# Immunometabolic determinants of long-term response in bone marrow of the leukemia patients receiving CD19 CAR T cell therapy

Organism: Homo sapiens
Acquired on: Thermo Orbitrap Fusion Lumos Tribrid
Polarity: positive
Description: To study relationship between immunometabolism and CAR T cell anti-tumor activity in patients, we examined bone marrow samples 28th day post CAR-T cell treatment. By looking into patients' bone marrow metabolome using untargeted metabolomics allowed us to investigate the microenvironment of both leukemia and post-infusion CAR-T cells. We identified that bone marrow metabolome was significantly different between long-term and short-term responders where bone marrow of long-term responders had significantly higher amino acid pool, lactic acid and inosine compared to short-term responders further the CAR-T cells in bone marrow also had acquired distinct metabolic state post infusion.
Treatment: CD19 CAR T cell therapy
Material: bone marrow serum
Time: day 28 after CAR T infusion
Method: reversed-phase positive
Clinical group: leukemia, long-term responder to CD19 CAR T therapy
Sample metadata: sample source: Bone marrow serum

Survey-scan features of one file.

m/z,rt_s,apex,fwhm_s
680.3069,389,1.0e6,2
749.3822,390,2.4e6,3
128.9507,390,1.2e6,5
765.3409,390,7.0e5,2
539.5578,390,2.2e6,3
552.2068,390,8.7e5,2
560.1998,390,6.6e5,3
455.1373,391,1.2e6,2
819.8234,391,1.1e6,3
839.7964,391,9.2e5,2
415.2541,391,8.1e5,3
557.5300,391,7.0e5,3
432.2804,391,3.7e6,2
923.4477,391,1.0e6,3
791.8132,391,8.4e5,5
791.6713,391,8.2e5,3
923.2811,391,7.2e5,3
1261.1354,391,6.3e5,2
402.1109,392,1.5e6,3
773.3143,393,3.9e6,2
202.2165,393,3.3e6,3
215.1254,393,1.6e6,6
443.2502,393,1.4e6,2
279.1703,394,2.7e6,2
988.4990,394,2.6e6,2
988.7497,394,2.6e6,2
989.2511,394,1.4e6,2
988.2483,394,1.1e6,3
712.0150,394,9.4e5,2
430.0916,394,9.3e5,2
711.8479,394,7.7e5,3
446.2596,394,6.4e5,3
254.0595,394,6.0e5,3
200.2009,394,1.4e6,4
539.2741,394,1.1e6,2
539.0235,394,8.8e5,2
718.3619,394,5.9e5,2
759.8443,395,2.9e6,2
651.2984,395,8.2e5,2
702.8454,395,4.6e6,2
842.8117,395,4.3e6,2
843.0122,395,4.1e6,2
842.6114,395,3.9e6,2
702.1772,395,3.1e6,2
843.2126,395,2.6e6,2
1053.2622,395,1.7e6,2
842.4109,395,1.6e6,2
843.4126,395,1.5e6,2
1053.0118,395,1.3e6,2
602.4397,395,1.2e6,3
602.2968,395,1.1e6,2
602.1534,395,1.1e6,2
602.5830,395,9.1e5,2
1053.7632,395,7.7e5,2
357.2145,396,8.4e5,2
128.9507,397,1.5e6,21
125.9862,397,1.3e6,8
169.9773,397,1.2e6,82
1091.4260,397,1.0e6,2
141.9586,397,9.9e5,70
699.3662,397,8.7e5,2
183.1017,397,8.3e5,6
252.0346,397,8.1e5,3
175.0343,397,8.1e5,3
460.2387,397,6.3e5,2
476.3063,397,3.7e6,2
113.9637,397,2.4e6,36
459.2800,397,6.6e5,2
733.5219,397,6.2e5,2
312.0651,398,1.3e6,2
134.0600,399,6.5e5,5
169.0859,399,1.6e6,8
125.9862,399,1.5e6,17
318.1913,400,6.8e5,7
490.2859,400,6.6e5,2
139.9877,400,5.9e5,17
120.0807,401,1.8e6,2
130.0079,401,7.5e5,49
290.1601,401,6.8e5,8
218.2116,401,8.0e5,3
597.7677,402,1.1e6,2
742.9764,402,9.6e5,2
743.3765,402,8.4e5,3
123.1167,402,7.6e5,3
928.7176,402,6.7e5,3
928.4681,402,6.5e5,2
520.3326,402,3.2e6,3
992.0029,402,2.5e6,3
245.1361,402,2.2e6,2
1050.4728,402,2.2e6,3
223.1542,402,1.6e6,2
992.7548,402,1.2e6,3
991.7521,402,8.5e5,3
992.2531,403,2.3e6,3
592.3819,403,9.0e5,2
1107.4939,403,7.8e5,2
151.0965,403,7.2e5,52
123.1168,403,5.9e5,3
265.1628,403,1.5e6,11
283.0078,403,1.4e6,2
285.0058,403,1.2e6,2
265.9812,403,7.8e5,2
580.2613,403,6.8e5,2
267.9791,403,6.4e5,3
251.1755,404,3.0e6,2
565.2253,404,1.2e6,2
591.8296,404,1.1e6,3
1129.4416,404,7.6e5,2
202.2165,404,6.6e5,3
822.8271,405,1.5e6,2
822.9702,405,1.3e6,2
822.6834,405,1.1e6,2
959.6293,405,8.7e5,2
823.1133,405,8.6e5,2
822.5404,405,8.6e5,2
276.1264,405,8.5e5,2
959.4620,405,8.4e5,2
655.2809,405,2.3e6,3
864.4089,405,2.2e6,3
352.1657,405,7.9e5,2
1309.5519,405,6.9e5,2
534.3120,405,6.4e5,2
743.0465,406,1.2e6,3
714.3697,406,6.2e5,2
270.1048,407,3.3e6,3
766.7761,407,1.6e6,2
766.8541,407,1.0e6,3
766.6226,407,9.8e5,2
830.4242,407,7.8e5,2
905.8247,407,7.8e5,3
996.7079,407,7.4e5,2
711.9351,407,7.3e5,2
1106.8950,407,7.2e5,2
1245.2561,407,7.1e5,2
1107.2299,407,6.7e5,3
996.5064,407,6.6e5,2
712.0790,407,6.5e5,2
766.4680,407,6.0e5,2
564.3589,407,2.7e6,2
430.2437,407,1.4e6,2
779.4277,407,1.3e6,2
830.5913,407,1.1e6,2
1196.5876,407,1.0e6,2
766.6998,407,9.0e5,2
712.2226,407,8.8e5,2
906.0071,407,8.8e5,2
798.0616,407,7.8e5,3
412.2097,407,7.6e5,3
830.5077,407,7.5e5,3
830.6747,407,7.4e5,3
996.4072,407,7.2e5,2
766.5461,407,7.0e5,3
767.0079,407,6.7e5,3
779.3371,407,6.6e5,2
905.9177,407,6.2e5,2
659.8257,407,5.8e5,2
799.0638,407,5.7e5,2
996.3066,407,5.6e5,2
779.5192,408,1.7e6,3
714.6435,408,1.7e6,2
779.6100,408,1.6e6,3
1071.4591,408,1.6e6,3
952.5214,408,1.5e6,2
857.3704,408,1.4e6,2
779.7926,408,1.4e6,2
1071.5849,408,1.3e6,3
779.7014,408,1.3e6,3
952.6320,408,1.2e6,3
857.4701,408,1.1e6,3
714.5603,408,1.1e6,2
857.2696,408,9.6e5,3
952.4099,408,9.6e5,3
1071.3343,408,8.8e5,3
857.5704,408,8.4e5,3
857.1700,408,7.6e5,3
952.9664,408,7.3e5,2
714.4760,408,6.7e5,3
779.8832,408,6.0e5,3
659.6717,408,5.9e5,2
971.3737,409,2.0e6,2
486.1909,409,1.2e6,2
304.2122,409,1.2e6,3
714.9776,409,6.4e5,2
861.6686,409,1.0e6,2
861.4184,409,9.6e5,3
173.0785,409,6.7e5,29
394.1973,409,6.4e5,3
742.3041,410,2.0e6,2
608.3852,411,1.9e6,2
284.2068,412,1.9e6,2
628.2612,412,8.1e5,2
126.1364,413,1.0e6,17
381.1950,413,3.8e6,3
434.2035,413,8.5e5,3
412.1589,413,6.3e5,3
783.3636,413,5.7e5,2
857.3304,414,1.6e6,3
991.3234,414,1.3e6,3
867.5338,414,1.1e6,3
991.7526,414,1.0e6,3
